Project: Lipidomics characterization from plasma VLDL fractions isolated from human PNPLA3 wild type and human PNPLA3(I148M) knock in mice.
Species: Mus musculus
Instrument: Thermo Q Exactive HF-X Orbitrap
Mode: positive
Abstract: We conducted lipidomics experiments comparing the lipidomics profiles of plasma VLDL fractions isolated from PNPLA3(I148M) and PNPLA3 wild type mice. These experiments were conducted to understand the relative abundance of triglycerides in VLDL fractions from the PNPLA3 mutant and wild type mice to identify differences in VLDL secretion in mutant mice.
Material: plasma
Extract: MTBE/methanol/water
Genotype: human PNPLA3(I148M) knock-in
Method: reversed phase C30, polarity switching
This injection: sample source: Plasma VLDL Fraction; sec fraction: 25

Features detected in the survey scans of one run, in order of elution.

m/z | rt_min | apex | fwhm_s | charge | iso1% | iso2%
409.312 | 14.05 | 2.2e5 | 68 | - | - | -
266.147 | 14.05 | 1.4e5 | 7 | - | - | -
783.069 | 14.07 | 5.3e5 | 5 | - | - | -
771.576 | 14.07 | 4.2e5 | 9 | 2 | 127 | -
850.556 | 14.07 | 3.9e5 | 11 | 1 | 52 | -
799.605 | 14.07 | 3.6e5 | 12 | - | - | -
791.690 | 14.07 | 2.6e5 | 15 | - | - | -
798.541 | 14.07 | 2.6e5 | 8 | - | - | -
844.538 | 14.07 | 2.5e5 | 11 | - | - | -
804.623 | 14.07 | 2.2e5 | 7 | - | - | -
385.292 | 14.07 | 1.9e5 | 17 | - | - | -
898.625 | 14.07 | 1.8e5 | 5 | - | - | -
214.050 | 14.07 | 1.5e5 | 20 | - | - | -
779.560 | 14.08 | 2.6e5 | 9 | 1 | 63 | -
281.172 | 14.08 | 1.8e5 | 60 | - | - | -
399.770 | 14.08 | 1.4e5 | 6 | - | - | -
918.545 | 14.10 | 2.2e5 | 13 | 1 | 89 | -
760.210 | 14.10 | 1.9e5 | 7 | 2 | 122 | -
393.333 | 14.10 | 1.7e5 | 22 | - | - | -
798.601 | 14.11 | 6.7e5 | 10 | - | - | -
252.181 | 14.11 | 1.5e5 | 12 | - | - | -
457.799 | 14.11 | 1.5e5 | 11 | - | - | -
747.665 | 14.11 | 1.4e5 | 11 | - | - | -
455.377 | 14.13 | 2.0e5 | 11 | - | - | -
226.130 | 14.13 | 1.9e5 | 15 | - | - | -
420.332 | 14.13 | 1.6e5 | 55 | - | - | -
223.070 | 14.14 | 2.9e5 | 39 | - | - | -
224.949 | 14.14 | 2.2e5 | 12 | - | - | -
311.183 | 14.15 | 1.9e5 | 25 | - | - | -
453.398 | 14.15 | 1.7e5 | 5 | - | - | -
337.234 | 14.15 | 1.7e5 | 8 | - | - | -
211.181 | 14.15 | 1.7e5 | 15 | - | - | -
688.521 | 14.17 | 2.5e5 | 27 | - | - | -
295.188 | 14.17 | 2.3e5 | 72 | - | - | -
306.031 | 14.17 | 1.6e5 | 7 | - | - | -
665.460 | 14.17 | 1.5e5 | 6 | - | - | -
689.645 | 14.17 | 1.5e5 | 8 | - | - | -
315.123 | 14.18 | 2.1e5 | 19 | - | - | -
262.113 | 14.18 | 2.1e5 | 64 | - | - | -
659.605 | 14.18 | 1.9e5 | 64 | - | - | -
245.172 | 14.18 | 1.6e5 | 14 | - | - | -
830.710 | 14.18 | 1.5e5 | 23 | - | - | -
268.102 | 14.18 | 1.4e5 | 24 | - | - | -
283.225 | 14.20 | 1.8e5 | 11 | - | - | -
249.171 | 14.20 | 1.8e5 | 8 | - | - | -
290.234 | 14.20 | 1.6e5 | 14 | - | - | -
293.172 | 14.20 | 1.6e5 | 66 | - | - | -
721.587 | 14.23 | 7.4e5 | 71 | - | - | -
789.612 | 14.23 | 4.0e5 | 16 | - | - | -
201.160 | 14.23 | 1.7e5 | 58 | - | - | -
255.106 | 14.23 | 1.6e5 | 8 | - | - | -
595.524 | 14.23 | 1.5e5 | 10 | - | - | -
786.684 | 14.24 | 4.6e5 | 32 | 1 | 43 | -
634.541 | 14.24 | 4.1e5 | 6 | - | - | -
635.545 | 14.24 | 2.8e5 | 5 | - | - | -
323.183 | 14.24 | 2.2e5 | 48 | - | - | -
562.520 | 14.24 | 2.1e5 | 6 | - | - | -
227.100 | 14.24 | 1.8e5 | 60 | - | - | -
469.393 | 14.24 | 1.7e5 | 62 | - | - | -
432.280 | 14.24 | 1.6e5 | 18 | - | - | -
313.117 | 14.24 | 1.6e5 | 10 | - | - | -
798.721 | 14.24 | 1.5e5 | 5 | - | - | -
309.203 | 14.24 | 1.5e5 | 13 | - | - | -
239.080 | 14.24 | 1.4e5 | 6 | - | - | -
240.171 | 14.24 | 1.4e5 | 12 | - | - | -
679.576 | 14.26 | 6.6e5 | 72 | - | - | -
360.180 | 14.26 | 2.7e5 | 101 | - | - | -
726.612 | 14.26 | 2.7e5 | 35 | - | - | -
281.122 | 14.26 | 2.4e5 | 51 | - | - | -
240.145 | 14.26 | 2.0e5 | 23 | - | - | -
274.202 | 14.26 | 1.5e5 | 10 | - | - | -
739.574 | 14.27 | 4.1e5 | 33 | 1 | 57 | -
212.159 | 14.27 | 2.3e5 | 74 | - | - | -
859.762 | 14.27 | 2.2e5 | 18 | - | - | -
252.145 | 14.27 | 2.1e5 | 97 | - | - | -
732.549 | 14.27 | 2.1e5 | 83 | - | - | -
323.145 | 14.27 | 1.8e5 | 50 | - | - | -
225.065 | 14.27 | 1.7e5 | 24 | - | - | -
494.476 | 14.27 | 1.7e5 | 11 | - | - | -
257.172 | 14.27 | 1.4e5 | 9 | - | - | -
838.625 | 14.29 | 5.2e5 | 18 | - | - | -
537.395 | 14.29 | 2.6e5 | 9 | - | - | -
532.440 | 14.29 | 2.3e5 | 10 | - | - | -
276.107 | 14.29 | 2.3e5 | 16 | - | - | -
351.330 | 14.29 | 1.9e5 | 24 | - | - | -
551.241 | 14.29 | 1.9e5 | 17 | - | - | -
476.307 | 14.29 | 1.8e5 | 8 | - | - | -
420.332 | 14.29 | 1.6e5 | 14 | - | - | -
384.347 | 14.29 | 1.4e5 | 5 | - | - | -
821.591 | 14.30 | 6.2e5 | 7 | 2 | 74 | -
424.778 | 14.30 | 6.0e5 | 10 | 2 | 45 | -
730.664 | 14.30 | 3.1e5 | 11 | - | - | -
875.756 | 14.30 | 2.9e5 | 11 | - | - | -
743.678 | 14.30 | 2.9e5 | 32 | - | - | -
224.948 | 14.30 | 2.7e5 | 10 | - | - | -
796.585 | 14.30 | 2.6e5 | 9 | 2 | 81 | -
350.298 | 14.30 | 2.0e5 | 19 | - | - | -
255.145 | 14.30 | 1.9e5 | 13 | - | - | -
232.155 | 14.30 | 1.7e5 | 67 | - | - | -
269.161 | 14.30 | 1.7e5 | 31 | - | - | -
679.635 | 14.30 | 1.6e5 | 28 | - | - | -
811.013 | 14.30 | 1.6e5 | 6 | 1 | 81 | -
482.807 | 14.30 | 1.5e5 | 8 | - | - | -
266.173 | 14.30 | 1.5e5 | 11 | - | - | -
202.903 | 14.32 | 6.0e5 | 11 | - | - | -
774.692 | 14.32 | 5.6e5 | 27 | 1 | 30 | -
900.572 | 14.32 | 3.9e5 | 8 | 1 | 58 | -
854.639 | 14.32 | 3.4e5 | 7 | - | - | -
830.077 | 14.32 | 3.1e5 | 6 | - | - | -
848.558 | 14.32 | 2.8e5 | 7 | - | - | -
392.314 | 14.32 | 2.7e5 | 41 | - | - | -
265.091 | 14.32 | 2.3e5 | 79 | - | - | -
301.162 | 14.32 | 2.1e5 | 69 | - | - | -
745.693 | 14.32 | 2.1e5 | 35 | - | - | -
425.367 | 14.32 | 1.9e5 | 35 | - | - | -
270.243 | 14.32 | 1.9e5 | 24 | - | - | -
443.183 | 14.32 | 1.7e5 | 15 | - | - | -
769.691 | 14.32 | 1.5e5 | 8 | - | - | -
968.558 | 14.33 | 3.0e5 | 6 | - | - | -
381.150 | 14.33 | 2.3e5 | 30 | - | - | -
341.193 | 14.33 | 2.3e5 | 74 | - | - | -
906.608 | 14.33 | 2.3e5 | 4 | - | - | -
269.197 | 14.33 | 2.0e5 | 77 | - | - | -
338.217 | 14.33 | 1.9e5 | 16 | - | - | -
858.599 | 14.33 | 1.8e5 | 13 | - | - | -
790.588 | 14.33 | 1.4e5 | 11 | - | - | -
729.662 | 14.35 | 7.8e5 | 31 | - | - | -
833.086 | 14.35 | 4.5e5 | 8 | - | - | -
810.717 | 14.35 | 4.1e5 | 6 | - | - | -
718.538 | 14.35 | 3.3e5 | 8 | - | - | -
894.554 | 14.35 | 2.7e5 | 11 | 1 | 46 | -
785.689 | 14.35 | 2.5e5 | 33 | - | - | -
203.148 | 14.35 | 2.1e5 | 9 | - | - | -
668.618 | 14.35 | 2.0e5 | 22 | - | - | -
829.574 | 14.35 | 1.8e5 | 8 | - | - | -
766.718 | 14.35 | 1.7e5 | 22 | - | - | -
726.691 | 14.35 | 1.7e5 | 13 | - | - | -
283.187 | 14.35 | 1.6e5 | 17 | - | - | -
369.348 | 14.35 | 1.4e5 | 15 | - | - | -
761.689 | 14.36 | 2.7e5 | 7 | - | - | -
409.255 | 14.36 | 1.8e5 | 36 | - | - | -
559.518 | 14.37 | 2.9e5 | 12 | - | - | -
210.160 | 14.37 | 1.5e5 | 13 | - | - | -
537.536 | 14.39 | 4.3e5 | 15 | 1 | 46 | -
469.393 | 14.39 | 2.0e5 | 7 | - | - | -
557.446 | 14.39 | 2.0e5 | 13 | - | - | -
1055.939 | 14.40 | 1.7e5 | 8 | - | - | -
255.106 | 14.40 | 1.6e5 | 3 | - | - | -
337.235 | 14.40 | 1.4e5 | 8 | - | - | -
1112.968 | 14.42 | 2.1e5 | 8 | - | - | -
249.171 | 14.42 | 1.4e5 | 7 | - | - | -
809.654 | 14.43 | 5.6e5 | 11 | - | - | -
1097.975 | 14.43 | 2.9e5 | 14 | - | - | -
1113.969 | 14.43 | 2.7e5 | 12 | - | - | -
343.154 | 14.43 | 1.8e5 | 172 | - | - | -
204.160 | 14.43 | 1.6e5 | 7 | - | - | -
305.029 | 14.43 | 1.5e5 | 8 | - | - | -
455.378 | 14.43 | 1.5e5 | 13 | - | - | -
981.861 | 14.45 | 5.8e5 | 11 | 1 | 62 | -
245.963 | 14.45 | 2.9e5 | 9 | 2 | 47 | -
1085.959 | 14.45 | 2.3e5 | 5 | - | - | -
1070.944 | 14.45 | 2.0e5 | 13 | - | - | -
849.619 | 14.45 | 1.7e5 | 7 | - | - | -
1067.946 | 14.46 | 7.6e5 | 11 | - | - | -
1158.013 | 14.46 | 6.3e5 | 11 | 1 | 87 | -
224.945 | 14.46 | 2.9e5 | 17 | - | - | -
226.952 | 14.46 | 2.1e5 | 73 | - | - | -
245.971 | 14.46 | 2.1e5 | 8 | - | - | -
246.214 | 14.46 | 2.0e5 | 9 | - | - | -
363.311 | 14.46 | 1.8e5 | 79 | - | - | -
251.710 | 14.46 | 1.7e5 | 10 | - | - | -
998.887 | 14.48 | 4.4e5 | 8 | 1 | 61 | -
1096.972 | 14.48 | 4.1e5 | 12 | - | - | -
1053.928 | 14.48 | 3.3e5 | 11 | 1 | 61 | -
1098.977 | 14.48 | 2.0e5 | 7 | - | - | -
283.225 | 14.48 | 2.0e5 | 12 | - | - | -
288.922 | 14.48 | 2.0e5 | 7 | - | - | -
1021.961 | 14.48 | 1.9e5 | 4 | - | - | -
246.222 | 14.48 | 1.4e5 | 9 | - | - | -
251.717 | 14.48 | 1.4e5 | 8 | - | - | -
1041.929 | 14.49 | 7.9e5 | 12 | - | - | -
848.619 | 14.49 | 2.4e5 | 14 | - | - | -
665.599 | 14.49 | 2.4e5 | 6 | - | - | -
1023.975 | 14.49 | 2.1e5 | 11 | 1 | 87 | -
251.459 | 14.49 | 2.0e5 | 16 | - | - | -
251.466 | 14.49 | 1.9e5 | 8 | - | - | -
744.555 | 14.49 | 1.8e5 | 8 | - | - | -
546.286 | 14.49 | 1.5e5 | 26 | - | - | -
350.298 | 14.49 | 1.5e5 | 9 | - | - | -
1003.842 | 14.51 | 5.7e5 | 11 | 1 | 84 | -
1007.941 | 14.51 | 4.6e5 | 7 | 1 | 89 | -
527.435 | 14.51 | 4.0e5 | 217 | - | - | -
679.636 | 14.51 | 1.8e5 | 57 | - | - | -
280.097 | 14.51 | 1.7e5 | 24 | - | - | -
542.427 | 14.51 | 1.6e5 | 11 | - | - | -
1051.972 | 14.52 | 5.9e5 | 10 | 1 | 93 | -
876.571 | 14.52 | 3.5e5 | 11 | - | - | -
1047.975 | 14.52 | 3.2e5 | 10 | 1 | 91 | -
961.892 | 14.52 | 1.9e5 | 7 | - | - | -
717.615 | 14.52 | 1.8e5 | 218 | - | - | -
